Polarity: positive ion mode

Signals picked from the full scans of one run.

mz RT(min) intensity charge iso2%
512.423 17.06 1.5e2 - -
536.513 17.06 1.4e2 - -
521.475 17.06 1.2e2 - -
684.598 17.06 1.2e2 - -
507.462 17.06 1.1e2 - -
614.511 17.07 2.4e2 - -
606.590 17.07 1.8e2 - -
468.405 17.07 1.6e2 - -
498.408 17.07 1.5e2 - -
531.434 17.07 1.5e2 - -
590.565 17.07 1.5e2 - -
557.470 17.07 1.3e2 - -
440.366 17.08 2.7e2 - -
592.579 17.08 1.9e2 - -
604.584 17.08 1.3e2 - -
528.424 17.09 2.6e2 - -
552.541 17.09 1.7e2 1 -
496.457 17.09 1.5e2 - -
493.445 17.09 1.2e2 - -
494.463 17.09 1.2e2 - -
564.548 17.10 1.6e2 - -
571.478 17.10 1.6e2 - -
656.567 17.10 1.6e2 - -
618.587 17.10 1.5e2 - -
632.603 17.10 1.4e2 - -
642.575 17.10 1.2e2 - -
441.367 17.11 1.3e2 - -
604.574 17.12 1.5e2 - -
522.498 17.12 1.5e2 - -
601.508 17.12 1.2e2 - -
452.410 17.12 1.2e2 - -
616.483 17.12 1.2e2 - -
484.393 17.12 2.8e2 - -
580.580 17.12 1.6e2 - -
396.339 17.12 1.6e2 - -
438.391 17.12 1.4e2 - -
584.504 17.12 1.2e2 - -
636.648 17.12 1.1e2 - -
508.478 17.13 1.4e2 - -
482.417 17.14 1.9e2 - -
521.480 17.15 1.2e2 - -
556.457 17.16 1.7e2 - -
527.436 17.16 1.3e2 - -
560.506 17.16 1.3e2 - -
612.536 17.16 1.3e2 - -
574.533 17.16 1.2e2 - -
523.492 17.16 1.2e2 - -
585.494 17.16 1.2e2 - -
573.477 17.17 1.8e2 - -
586.493 17.17 1.6e2 - -
468.398 17.18 1.6e2 - -
550.536 17.18 1.5e2 - -
519.463 17.18 1.2e2 - -
620.610 17.19 1.7e2 - -
566.567 17.19 1.6e2 - -
542.440 17.19 1.6e2 - -
396.340 17.19 1.4e2 - -
615.513 17.20 1.5e2 - -
632.613 17.20 1.2e2 - -
526.442 17.21 2.1e2 - -
576.542 17.21 1.5e2 - -
496.451 17.21 1.5e2 - -
536.517 17.21 1.5e2 - -
648.640 17.21 1.3e2 - -
487.386 17.21 1.2e2 - -
513.420 17.21 1.1e2 - -
549.502 17.22 1.5e2 - -
535.496 17.22 1.5e2 - -
498.414 17.22 1.5e2 - -
559.488 17.22 1.2e2 - -
602.557 17.22 1.2e2 - -
445.328 17.23 1.7e2 - -
534.498 17.23 1.4e2 - -
608.612 17.23 1.5e2 - -
424.372 17.23 1.3e2 - -
522.493 17.24 1.4e2 - -
576.549 17.25 1.4e2 - -
636.640 17.25 1.3e2 - -
588.546 17.25 1.2e2 - -
566.556 17.26 1.6e2 - -
498.408 17.26 1.5e2 - -
628.554 17.26 1.4e2 - -
618.596 17.26 1.3e2 - -
614.510 17.27 2.1e2 - -
482.424 17.27 1.8e2 - -
419.327 17.27 1.8e2 - -
538.526 17.28 1.8e2 - -
550.530 17.28 1.7e2 - -
548.514 17.28 1.5e2 - -
452.406 17.28 1.3e2 - -
468.406 17.29 1.7e2 - -
573.480 17.29 1.6e2 - -
566.562 17.29 1.5e2 - -
503.424 17.29 1.3e2 - -
496.462 17.30 1.5e2 - -
634.626 17.31 1.4e2 - -
628.543 17.31 1.2e2 - -
542.446 17.31 1.2e2 - -
658.527 17.32 1.4e2 - -
522.503 17.32 1.3e2 - -
